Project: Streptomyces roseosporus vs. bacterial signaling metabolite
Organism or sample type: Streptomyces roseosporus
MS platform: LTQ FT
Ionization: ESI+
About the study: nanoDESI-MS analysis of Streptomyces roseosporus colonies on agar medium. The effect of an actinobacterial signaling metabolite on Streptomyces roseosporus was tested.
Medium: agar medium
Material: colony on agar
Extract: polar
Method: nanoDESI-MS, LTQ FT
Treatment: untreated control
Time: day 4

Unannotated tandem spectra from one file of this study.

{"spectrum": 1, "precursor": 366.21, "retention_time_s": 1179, "peaks": [[348.25, 100], [349.24, 76], [323.28, 64], [322.28, 41], [337.11, 40], [321.35, 36], [347.32, 26], [218.95, 25], [338.10, 23], [251.16, 22], [296.20, 20], [350.21, 19], [215.20, 19], [214.10, 17], [252.40, 17], [294.10, 16], [211.22, 16], [237.22, 14]]}

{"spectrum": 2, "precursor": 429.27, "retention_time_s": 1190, "peaks": [[411.18, 100], [410.12, 80], [412.19, 45], [249.05, 41], [338.12, 27], [300.14, 26], [313.12, 24], [298.96, 20], [355.91, 19], [339.02, 18], [247.91, 17], [384.10, 16], [419.30, 16], [314.08, 14], [385.10, 14], [368.02, 14], [369.21, 13], [357.98, 13]]}

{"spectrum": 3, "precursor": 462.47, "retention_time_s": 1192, "peaks": [[444.09, 100], [346.13, 94], [443.13, 82], [355.90, 81], [445.16, 48], [337.95, 42], [403.07, 35], [365.18, 32], [348.21, 24], [401.03, 24], [364.12, 23], [452.43, 21], [434.42, 20], [426.01, 20], [418.06, 17], [357.04, 15], [417.01, 14], [347.06, 13]]}

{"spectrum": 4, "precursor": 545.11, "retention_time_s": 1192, "peaks": [[527.21, 100], [526.19, 87], [227.12, 75], [319.18, 50], [361.14, 41], [427.19, 37], [385.29, 35], [201.13, 32], [500.10, 29], [528.14, 29], [501.11, 28], [345.24, 23], [415.13, 22], [424.11, 21], [430.20, 20], [498.14, 20], [529.08, 19], [509.12, 19]]}

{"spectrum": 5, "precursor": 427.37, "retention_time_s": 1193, "peaks": [[227.00, 100], [385.21, 52], [201.17, 47], [225.22, 32], [327.32, 22], [417.23, 13], [232.87, 12], [141.76, 11], [335.87, 10], [316.68, 10], [305.32, 9], [312.18, 5], [400.36, 4], [367.27, 4], [358.09, 4], [185.27, 4], [299.18, 4], [296.45, 4]]}

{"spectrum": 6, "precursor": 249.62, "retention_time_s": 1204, "peaks": [[188.92, 100], [232.00, 14], [231.02, 14], [220.98, 6], [218.92, 5], [135.87, 5], [202.98, 5], [224.99, 3], [189.86, 3]]}

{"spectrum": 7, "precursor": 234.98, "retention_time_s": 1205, "peaks": [[165.93, 100], [207.06, 61], [162.04, 52], [109.91, 42], [217.03, 20], [189.96, 19], [117.91, 16], [137.85, 12], [69.84, 7], [217.97, 7], [166.97, 6], [208.07, 6], [191.00, 5], [162.98, 5]]}

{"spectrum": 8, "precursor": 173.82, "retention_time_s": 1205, "peaks": [[145.99, 100], [127.00, 45], [154.93, 39], [158.96, 36], [156.06, 22], [164.88, 22], [144.99, 21], [130.98, 13], [129.05, 13], [128.00, 12], [144.01, 12], [160.47, 9], [83.76, 6], [131.77, 6], [112.92, 6], [86.95, 5], [116.92, 5], [116.01, 4]]}

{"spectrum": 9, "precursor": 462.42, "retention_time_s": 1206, "peaks": [[444.16, 100], [355.91, 89], [346.15, 88], [443.10, 77], [337.93, 56], [445.12, 40], [365.18, 37], [403.11, 34], [364.17, 30], [348.14, 29], [417.03, 18], [434.60, 17], [401.07, 14], [343.04, 14], [401.93, 13], [426.13, 13], [418.19, 12], [452.20, 12]]}

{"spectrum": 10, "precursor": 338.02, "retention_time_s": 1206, "peaks": [[322.91, 100], [304.98, 97], [277.98, 28], [305.91, 16], [271.99, 11], [290.00, 8], [119.04, 8], [309.08, 7], [320.01, 7], [327.60, 4], [322.14, 4]]}

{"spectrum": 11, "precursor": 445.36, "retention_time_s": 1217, "peaks": [[427.12, 100], [426.19, 71], [330.10, 70], [428.15, 66], [398.88, 49], [385.02, 29], [348.22, 28], [354.13, 20], [316.13, 19], [429.08, 19], [338.78, 18], [400.08, 17], [355.05, 16], [329.16, 16], [324.09, 14], [347.04, 13], [401.12, 13], [325.13, 12]]}

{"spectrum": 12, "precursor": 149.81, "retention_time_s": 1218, "peaks": [[130.87, 100], [131.94, 20], [102.96, 15], [107.84, 8], [133.02, 7], [101.89, 6], [120.82, 5], [121.91, 3]]}
